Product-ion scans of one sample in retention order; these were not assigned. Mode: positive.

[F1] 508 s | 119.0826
- very strong [> 50 %]: 118.085

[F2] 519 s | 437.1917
- very strong [> 50 %]: 437.194
- medium [4–15 %]: 116.070, 133.085, 135.080, 144.079, 157.084, 303.121
- weak [≤ 4 %]: 96.081, 102.066, 119.083, 120.043, 120.084, 128.068, 129.102, 129.113, 175.149, 196.106, 373.934, 378.939, 406.295, 420.370, 423.654

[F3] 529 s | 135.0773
- very strong [> 50 %]: 105.069
- strong [15–50 %]: 107.084
- medium [4–15 %]: 95.046, 95.083, 103.054, 104.052, 105.045, 106.071, 109.062, 110.934, 117.958, 119.057, 120.045, 133.070
- weak [≤ 4 %]: 99.060, 105.018

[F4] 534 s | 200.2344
- very strong [> 50 %]: 196.205
- strong [15–50 %]: 96.079, 124.963, 197.210
- medium [4–15 %]: 100.074, 100.941, 113.961, 114.970, 116.951, 117.932, 118.064, 119.083, 123.119, 128.054, 128.956, 130.966, 133.975, 135.947, 162.977, 170.920, 198.206, 200.235

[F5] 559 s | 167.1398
- very strong [> 50 %]: 95.083, 103.053, 105.070, 111.084, 115.053, 149.132
- strong [15–50 %]: 95.045, 97.065, 105.040, 107.085, 108.085, 110.072, 123.120, 127.940, 129.955, 135.013, 152.065

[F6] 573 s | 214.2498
- very strong [> 50 %]: 96.079, 210.221
- strong [15–50 %]: 181.076, 211.225
- medium [4–15 %]: 97.083, 154.064, 169.076, 170.085, 182.082, 186.037, 212.228
- weak [≤ 4 %]: 97.103, 98.059, 110.095, 114.089, 127.053, 129.056, 153.059, 155.058, 179.061, 211.143, 214.254

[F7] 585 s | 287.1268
- very strong [> 50 %]: 105.068, 132.100, 266.255, 284.296
- strong [15–50 %]: 95.082, 98.960, 113.070, 119.082, 120.966, 134.094, 136.072, 137.056, 155.042, 160.075, 167.961, 170.101, 185.072, 220.097, 233.905, 234.117, 251.255, 285.180

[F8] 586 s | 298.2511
- very strong [> 50 %]: 298.252
- strong [15–50 %]: 144.078, 171.105, 264.269
- medium [4–15 %]: 96.970, 105.066, 139.040, 147.078, 156.079, 168.892, 170.095, 177.102, 196.856, 201.094, 217.106, 217.156, 219.093, 222.115, 236.106, 275.129, 282.277, 296.296

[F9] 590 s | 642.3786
- very strong [> 50 %]: 596.375
- strong [15–50 %]: 574.393, 597.378
- medium [4–15 %]: 575.396, 576.400, 598.384
- weak [≤ 4 %]: 124.079, 129.090, 131.088, 133.084, 153.100, 191.125, 596.448

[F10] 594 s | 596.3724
- very strong [> 50 %]: 103.073, 133.085, 357.144
- strong [15–50 %]: 96.079, 107.965, 116.082, 129.092, 131.088, 146.095, 153.099, 172.108, 173.112, 175.033, 175.115, 176.118, 177.124, 209.214, 226.954, 251.153, 290.283, 370.061, 596.374

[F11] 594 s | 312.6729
- very strong [> 50 %]: 96.079
- strong [15–50 %]: 109.083, 115.035, 175.113, 199.136, 221.116, 295.088
- medium [4–15 %]: 97.081, 108.079, 119.083, 123.099, 130.065, 131.085, 160.086, 197.915, 201.137, 210.219, 239.080, 253.136, 266.162, 295.684, 304.690

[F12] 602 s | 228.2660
- very strong [> 50 %]: 224.237
- strong [15–50 %]: 96.079, 214.054, 225.240
- medium [4–15 %]: 97.100, 100.076, 103.052, 117.932, 128.934, 142.076, 145.930, 146.017, 154.066, 155.055, 163.941, 165.052, 170.083, 181.100, 182.191, 214.074, 215.058
- weak [≤ 4 %]: 119.942

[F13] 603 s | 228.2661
- very strong [> 50 %]: 224.237
- strong [15–50 %]: 96.079, 214.055, 225.241
- medium [4–15 %]: 95.084, 97.966, 98.097, 103.053, 114.969, 116.945, 116.970, 117.934, 119.084, 145.930, 154.065, 169.075, 182.079, 199.030, 226.215, 226.247, 228.269
- weak [≤ 4 %]: 115.936

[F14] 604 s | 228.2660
- very strong [> 50 %]: 224.237
- strong [15–50 %]: 96.079, 225.242, 228.269
- medium [4–15 %]: 99.068, 110.094, 120.054, 130.065, 181.096, 209.188, 214.054
- weak [≤ 4 %]: 95.071, 95.084, 96.958, 111.083, 113.961, 116.950, 117.071, 126.966, 129.942, 189.001, 226.242

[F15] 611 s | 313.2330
- very strong [> 50 %]: 313.234
- weak [≤ 4 %]: 95.084, 102.053, 104.055, 107.070, 107.964, 109.099, 120.086, 135.002, 150.946, 166.874, 168.081, 171.104, 184.114, 194.185, 195.092, 210.222, 229.897, 239.240, 291.291, 309.298, 311.314

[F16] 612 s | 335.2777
- very strong [> 50 %]: 133.085
- strong [15–50 %]: 95.047, 96.077, 98.096, 107.965, 123.115, 129.069, 135.003, 172.865, 177.110, 195.114, 196.209, 208.940, 220.114, 231.009, 250.255, 250.297, 250.742, 252.298, 275.884, 320.857, 331.215

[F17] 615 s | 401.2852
- very strong [> 50 %]: 401.287
- medium [4–15 %]: 296.295
- weak [≤ 4 %]: 95.080, 96.079, 115.086, 119.083, 125.938, 130.086, 133.086, 172.046, 186.970, 194.190, 205.150, 227.130, 240.796, 295.196, 297.300, 330.282, 337.316, 397.293, 398.299, 399.305

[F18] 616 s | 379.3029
- very strong [> 50 %]: 96.078, 375.279, 376.282
- strong [15–50 %]: 113.961, 121.055, 133.083, 142.936, 157.971, 173.890, 215.091, 219.094, 220.094, 226.254, 237.240, 247.060, 257.117, 260.900, 299.050, 313.208, 320.251, 339.159, 346.343

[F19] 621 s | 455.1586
- very strong [> 50 %]: 119.084, 455.159
- strong [15–50 %]: 120.088, 135.079
- medium [4–15 %]: 107.084, 129.101, 136.083, 263.124, 313.275, 371.163
- weak [≤ 4 %]: 111.042, 121.029, 133.063, 157.082, 292.225, 300.106, 314.279, 343.153, 348.969, 419.179, 429.303, 452.059

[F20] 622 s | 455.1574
- very strong [> 50 %]: 119.084, 455.159
- strong [15–50 %]: 135.078
- medium [4–15 %]: 107.964, 108.086, 120.088, 129.053, 263.125, 292.226, 313.273, 371.164, 435.175
- weak [≤ 4 %]: 107.084, 133.085, 157.104, 158.966, 226.958, 326.260, 372.169, 419.184, 436.168, 440.778

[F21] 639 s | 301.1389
- very strong [> 50 %]: 301.142
- strong [15–50 %]: 97.064, 107.966, 116.070, 121.097, 122.099, 123.075, 132.985, 137.049, 147.114, 150.126, 155.107, 155.142, 167.940, 173.095, 184.890, 213.107, 217.054, 229.838, 250.252, 262.116, 275.128

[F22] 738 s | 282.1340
- very strong [> 50 %]: 222.115, 252.126
- strong [15–50 %]: 207.092, 214.099, 215.106, 229.123, 231.120
- medium [4–15 %]: 193.078, 200.084, 201.090, 206.084, 208.099, 209.105, 213.093, 221.106, 223.121, 230.126, 241.125, 243.121, 253.130
- weak [≤ 4 %]: 216.113, 242.128

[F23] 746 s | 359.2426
- very strong [> 50 %]: 95.084, 109.099, 208.996, 239.238, 240.128, 241.021, 243.016, 340.356, 355.280, 359.243
- strong [15–50 %]: 97.099, 123.115, 137.135, 148.971, 150.989, 158.962, 185.992, 226.953, 241.128, 313.268, 341.362, 357.263

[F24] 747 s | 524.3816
- very strong [> 50 %]: 359.244
- strong [15–50 %]: 141.112, 240.129, 359.745, 360.244
- medium [4–15 %]: 112.087, 133.083, 157.083, 177.111, 192.943, 194.116, 239.237, 241.014, 241.130, 327.204, 357.745, 358.241, 360.745, 361.243, 405.216, 479.259, 515.356

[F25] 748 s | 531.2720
- very strong [> 50 %]: 119.084
- medium [4–15 %]: 120.087, 133.064, 135.079, 141.112, 263.126
- weak [≤ 4 %]: 95.048, 111.043, 112.085, 129.054, 134.068, 142.115, 157.102, 411.181, 531.270

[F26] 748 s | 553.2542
- very strong [> 50 %]: 553.255
- strong [15–50 %]: 119.084, 120.088
- medium [4–15 %]: 133.063, 264.130
- weak [≤ 4 %]: 107.084, 111.042, 121.091, 134.066, 135.080, 226.948, 243.101, 263.127, 265.134, 397.200, 398.206, 405.168, 412.175, 419.180, 420.187, 532.279, 533.275

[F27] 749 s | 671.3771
- very strong [> 50 %]: 141.112
- strong [15–50 %]: 112.085, 119.084
- medium [4–15 %]: 98.069, 142.115, 263.128, 531.274, 532.274
- weak [≤ 4 %]: 113.089, 120.088, 133.063, 133.084, 253.010, 397.199, 411.177, 459.283, 533.284, 601.325

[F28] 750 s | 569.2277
- very strong [> 50 %]: 569.229
- strong [15–50 %]: 158.965, 226.951
- medium [4–15 %]: 133.085, 313.272, 362.921, 409.206
- weak [≤ 4 %]: 98.057, 124.080, 129.990, 198.785, 199.180, 222.139, 236.056, 301.210, 364.995, 371.144, 371.239, 397.088, 399.143, 440.408, 480.318

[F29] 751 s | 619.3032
- very strong [> 50 %]: 619.306
- strong [15–50 %]: 119.084
- medium [4–15 %]: 120.087
- weak [≤ 4 %]: 111.042, 129.053, 133.064, 145.066, 294.158, 311.166, 437.196, 462.238, 485.233, 598.330, 599.332, 601.294, 602.302

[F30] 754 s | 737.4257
- very strong [> 50 %]: 141.113, 313.273
- strong [15–50 %]: 123.114, 239.235, 409.170, 638.353, 665.421, 710.476, 711.479
- medium [4–15 %]: 112.085, 147.114, 240.245, 253.269, 272.163, 331.285, 353.262, 408.306, 409.304, 426.210, 595.308, 639.359, 666.432

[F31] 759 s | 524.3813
- very strong [> 50 %]: 239.237, 359.245
- strong [15–50 %]: 95.084, 313.274, 327.201, 353.266, 358.245, 359.747, 360.244, 360.744, 387.204, 481.247
- medium [4–15 %]: 129.987, 133.082, 240.127, 240.239, 241.126, 314.280, 405.214, 477.175, 478.177, 479.256

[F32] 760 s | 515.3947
- very strong [> 50 %]: 185.077, 226.951, 242.925, 350.254
- strong [15–50 %]: 120.984, 125.976, 158.965, 175.035, 186.083, 207.198, 230.155, 243.941, 244.919, 264.927, 278.940, 308.892, 353.264, 354.269, 387.205, 443.147, 512.398, 513.360

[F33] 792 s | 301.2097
- very strong [> 50 %]: 95.084, 184.890, 257.248, 298.349, 301.210
- strong [15–50 %]: 97.098, 101.056, 103.075, 107.082, 117.071, 125.094, 129.052, 133.011, 144.138, 145.123, 165.068, 173.152, 187.169, 198.979, 203.088, 298.309, 299.349

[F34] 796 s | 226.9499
- very strong [> 50 %]: 224.238
- strong [15–50 %]: 137.961, 225.240
- medium [4–15 %]: 96.936, 109.968, 126.966, 141.934
- weak [≤ 4 %]: 96.080, 98.102, 98.957, 102.951, 105.067, 114.946, 115.954, 121.064, 138.965, 139.966, 140.143, 141.111, 142.936, 153.958, 224.121

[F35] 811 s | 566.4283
- very strong [> 50 %]: 226.950
- strong [15–50 %]: 362.928, 387.272, 387.777, 388.275, 430.916
- medium [4–15 %]: 107.967, 157.123, 158.964, 227.958, 254.145, 294.938, 339.711, 341.305, 342.304, 363.928, 388.773, 389.271, 419.482, 483.213, 507.283, 564.590

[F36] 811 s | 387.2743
- very strong [> 50 %]: 254.143, 368.385, 385.289, 387.272
- strong [15–50 %]: 95.085, 96.090, 97.099, 109.100, 127.109, 129.989, 144.075, 149.021, 184.889, 195.125, 210.986, 233.034, 241.021, 249.919, 255.139, 315.224, 341.306, 383.443

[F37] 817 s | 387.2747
- very strong [> 50 %]: 95.083, 103.038, 148.974, 149.021, 164.982, 341.306, 383.305, 385.294
- strong [15–50 %]: 109.099, 127.144, 137.129, 155.032, 181.049, 184.985, 199.000, 208.996, 231.016, 233.031, 241.021, 267.269, 341.196, 387.279

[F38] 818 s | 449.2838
- very strong [> 50 %]: 381.297
- strong [15–50 %]: 208.206, 236.237
- medium [4–15 %]: 96.080, 97.082, 119.014, 133.086, 147.098, 209.211, 210.221, 211.223, 222.220, 237.241, 238.244, 239.147, 239.248, 250.254, 264.266, 265.272, 382.298, 383.301, 447.433

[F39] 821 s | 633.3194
- very strong [> 50 %]: 119.084, 633.320
- strong [15–50 %]: 120.087
- weak [≤ 4 %]: 104.060, 111.044, 129.054, 133.063, 134.069, 157.068, 187.079, 226.951, 243.102, 294.158, 446.243, 463.230, 499.250, 580.318, 581.316, 582.315, 601.300, 612.343, 613.349

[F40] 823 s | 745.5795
- very strong [> 50 %]: 381.295, 382.300
- strong [15–50 %]: 226.950, 383.302
- medium [4–15 %]: 133.085, 141.114, 158.967, 177.112, 265.962, 270.975, 387.276, 387.783, 388.775, 391.319, 401.938, 408.905, 430.914, 544.202, 612.193, 652.368, 709.381, 741.403

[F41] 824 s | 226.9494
- very strong [> 50 %]: 224.236
- strong [15–50 %]: 96.078, 96.936, 137.964, 225.239
- medium [4–15 %]: 99.007, 108.078, 110.095, 113.938, 114.947, 116.971, 117.070, 120.948, 126.966, 127.974, 128.928, 130.063, 138.965, 141.930, 144.957, 182.083, 222.224

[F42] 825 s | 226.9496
- very strong [> 50 %]: 224.237
- strong [15–50 %]: 96.937, 225.239
- medium [4–15 %]: 96.080, 97.943, 98.094, 99.966, 110.095, 114.945, 116.969, 124.941, 137.964, 141.935, 155.974, 159.942, 165.055, 166.165, 181.098, 208.205
- weak [≤ 4 %]: 113.105, 130.062, 153.952

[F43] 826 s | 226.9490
- very strong [> 50 %]: 224.237
- strong [15–50 %]: 96.935, 225.241
- medium [4–15 %]: 95.084, 97.943, 98.095, 109.084, 114.946, 126.965, 127.969, 137.961, 141.936, 145.964, 155.974, 224.089
- weak [≤ 4 %]: 98.942, 105.068, 110.096, 113.937, 169.944, 208.201, 225.145

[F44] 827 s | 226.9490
- very strong [> 50 %]: 224.238
- strong [15–50 %]: 96.936, 225.242
- medium [4–15 %]: 96.079, 98.059, 109.969, 113.940, 114.949, 116.969, 127.973, 137.964, 141.935, 155.973, 157.986, 184.889
- weak [≤ 4 %]: 114.090, 115.954, 125.953, 142.938, 143.959, 156.972, 182.188

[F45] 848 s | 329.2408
- very strong [> 50 %]: 326.376, 329.242
- strong [15–50 %]: 95.083, 97.096, 111.114, 129.986, 178.032, 184.890, 190.031, 205.195, 236.209, 285.274, 326.349, 327.249, 327.343, 327.385
- medium [4–15 %]: 101.063, 111.078, 135.002, 147.089, 158.994, 289.167

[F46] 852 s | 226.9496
- very strong [> 50 %]: 224.237
- strong [15–50 %]: 96.935, 225.241
- medium [4–15 %]: 96.083, 97.086, 97.943, 98.093, 102.945, 110.093, 114.946, 125.964, 126.966, 130.996, 137.962, 141.933, 145.090, 165.968, 167.991, 182.084, 208.208, 224.206
- weak [≤ 4 %]: 96.947

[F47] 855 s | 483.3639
- very strong [> 50 %]: 483.366
- strong [15–50 %]: 129.984, 222.222, 250.254, 276.268, 278.286, 283.174
- medium [4–15 %]: 107.966, 128.952, 133.085, 141.113, 158.964, 216.921, 223.224, 226.951, 248.238, 265.166, 277.272, 357.067, 413.266, 441.294, 480.515

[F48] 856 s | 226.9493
- very strong [> 50 %]: 224.237
- strong [15–50 %]: 96.936, 225.240
- medium [4–15 %]: 96.079, 98.935, 110.095, 112.928, 114.947, 135.104, 137.963, 208.207
- weak [≤ 4 %]: 95.083, 98.959, 99.067, 100.083, 108.042, 109.064, 109.101, 116.954, 121.062, 124.111, 138.964

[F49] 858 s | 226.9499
- very strong [> 50 %]: 224.238
- strong [15–50 %]: 225.240
- medium [4–15 %]: 95.083, 96.080, 96.937, 98.094, 114.947, 115.087, 116.974, 137.962, 138.961, 165.970, 170.940, 186.131, 209.187, 210.244, 222.220, 224.269
- weak [≤ 4 %]: 97.087, 100.018, 103.054, 168.137

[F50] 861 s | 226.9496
- very strong [> 50 %]: 224.237
- strong [15–50 %]: 96.079, 96.936
- medium [4–15 %]: 97.064, 97.943, 98.095, 99.067, 99.944, 102.947, 103.053, 107.048, 114.947, 124.944, 137.964, 138.967, 139.128, 145.088, 171.092, 175.149, 198.098, 214.056, 225.239

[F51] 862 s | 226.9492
- very strong [> 50 %]: 224.237
- strong [15–50 %]: 225.239
- medium [4–15 %]: 95.082, 96.079, 96.936, 97.100, 99.065, 101.963, 113.935, 114.947, 115.088, 117.055, 128.063, 135.096, 141.114, 141.935, 182.113, 208.206
- weak [≤ 4 %]: 115.056, 118.054, 127.971, 167.058

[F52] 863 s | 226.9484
- very strong [> 50 %]: 224.237
- strong [15–50 %]: 96.080
- medium [4–15 %]: 96.935, 109.082, 117.055, 177.953, 225.239
- weak [≤ 4 %]: 97.940, 98.097, 99.067, 105.041, 108.984, 110.081, 111.099, 116.949, 126.967, 157.086, 169.941, 173.029, 196.103, 205.117, 225.102

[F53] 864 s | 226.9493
- very strong [> 50 %]: 224.236
- strong [15–50 %]: 96.079, 225.240
- medium [4–15 %]: 97.942, 117.977, 126.965, 127.974, 129.969, 137.963
- weak [≤ 4 %]: 96.933, 98.937, 114.090, 114.944, 115.087, 115.944, 122.099, 124.943, 141.929, 144.074, 156.975, 160.109, 223.223

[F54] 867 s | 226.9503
- very strong [> 50 %]: 224.237
- strong [15–50 %]: 225.240
- medium [4–15 %]: 96.079, 96.935, 97.943, 109.102, 111.100, 113.939, 224.273
- weak [≤ 4 %]: 105.031, 112.069, 117.977, 124.940, 126.965, 137.963, 144.079, 152.139, 161.118, 173.026, 182.962, 224.162, 225.191

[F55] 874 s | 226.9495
- very strong [> 50 %]: 224.237
- strong [15–50 %]: 225.241
- medium [4–15 %]: 96.079, 98.058, 99.066, 127.974, 137.961, 158.963
- weak [≤ 4 %]: 97.943, 99.005, 103.951, 105.033, 112.072, 115.086, 116.106, 116.971, 126.965, 133.037, 138.963, 151.083, 182.186, 208.203

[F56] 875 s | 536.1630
- very strong [> 50 %]: 281.051
- strong [15–50 %]: 129.986, 147.065, 149.044, 282.051, 299.061, 300.061, 326.966, 415.036, 503.107
- medium [4–15 %]: 158.964, 197.975, 221.086, 223.063, 226.951, 265.962, 283.048, 341.018, 344.975, 416.037, 417.033, 505.107

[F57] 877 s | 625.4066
- very strong [> 50 %]: 119.084
- strong [15–50 %]: 158.965, 216.924, 226.951
- medium [4–15 %]: 111.044, 120.088, 129.987, 133.062, 133.085, 161.084, 218.921, 265.963, 281.936, 352.898, 491.131, 621.526, 622.527, 623.527, 625.412
- weak [≤ 4 %]: 134.086, 135.113, 227.954

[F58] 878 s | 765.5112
- very strong [> 50 %]: 141.112
- strong [15–50 %]: 112.086, 119.085, 226.951, 625.407
- medium [4–15 %]: 101.070, 120.087, 142.114, 158.964, 216.923, 362.926, 430.914, 623.391, 626.414, 627.419, 666.434, 667.439
- weak [≤ 4 %]: 98.071, 135.081, 499.376, 695.461, 765.518

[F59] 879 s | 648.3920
- very strong [> 50 %]: 226.951
- strong [15–50 %]: 107.966, 129.987, 133.086, 158.963, 232.907, 242.926, 243.941, 648.396
- medium [4–15 %]: 98.983, 103.073, 106.949, 141.111, 174.938, 258.165, 265.963, 304.971, 362.929, 430.912, 447.903, 645.493, 646.497

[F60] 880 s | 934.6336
- very strong [> 50 %]: 226.951
- strong [15–50 %]: 158.965, 259.169, 265.962
- medium [4–15 %]: 141.114, 227.954, 242.918, 259.914, 294.943, 311.290, 320.869, 362.924, 430.914, 456.832, 498.896, 566.888
- weak [≤ 4 %]: 129.988, 388.857, 459.136, 473.279, 524.820, 592.500

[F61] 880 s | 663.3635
- very strong [> 50 %]: 226.951, 591.496, 592.497
- strong [15–50 %]: 129.987, 133.083, 252.877, 283.263, 311.295, 362.928
- medium [4–15 %]: 158.963, 161.082, 253.878, 265.962, 309.277, 320.863, 388.856, 439.202, 495.265, 551.329, 593.503, 661.542, 661.632

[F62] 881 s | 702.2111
- very strong [> 50 %]: 226.951, 355.070, 371.101
- strong [15–50 %]: 158.964, 223.064, 281.051, 299.061, 341.017, 356.071, 362.927, 372.103, 429.089, 430.915, 445.119
- medium [4–15 %]: 149.043, 267.000, 285.009, 294.939, 297.083, 357.067, 359.029, 373.098

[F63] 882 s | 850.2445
- very strong [> 50 %]: 355.070, 371.100
- strong [15–50 %]: 223.064, 226.951, 266.999, 281.051, 299.062, 341.017, 356.071, 357.068, 372.101, 429.088, 445.120
- medium [4–15 %]: 147.064, 282.051, 285.009, 297.082, 342.018, 359.028, 373.099, 430.090, 446.119

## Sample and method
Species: Xenorhabdus
Instrument: impact
Preparation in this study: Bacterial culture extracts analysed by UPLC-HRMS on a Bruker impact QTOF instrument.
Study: Xenorhabdus Photorhabdus GoetheUni
Tags: Xenorhabdus, Photorhabus
Repository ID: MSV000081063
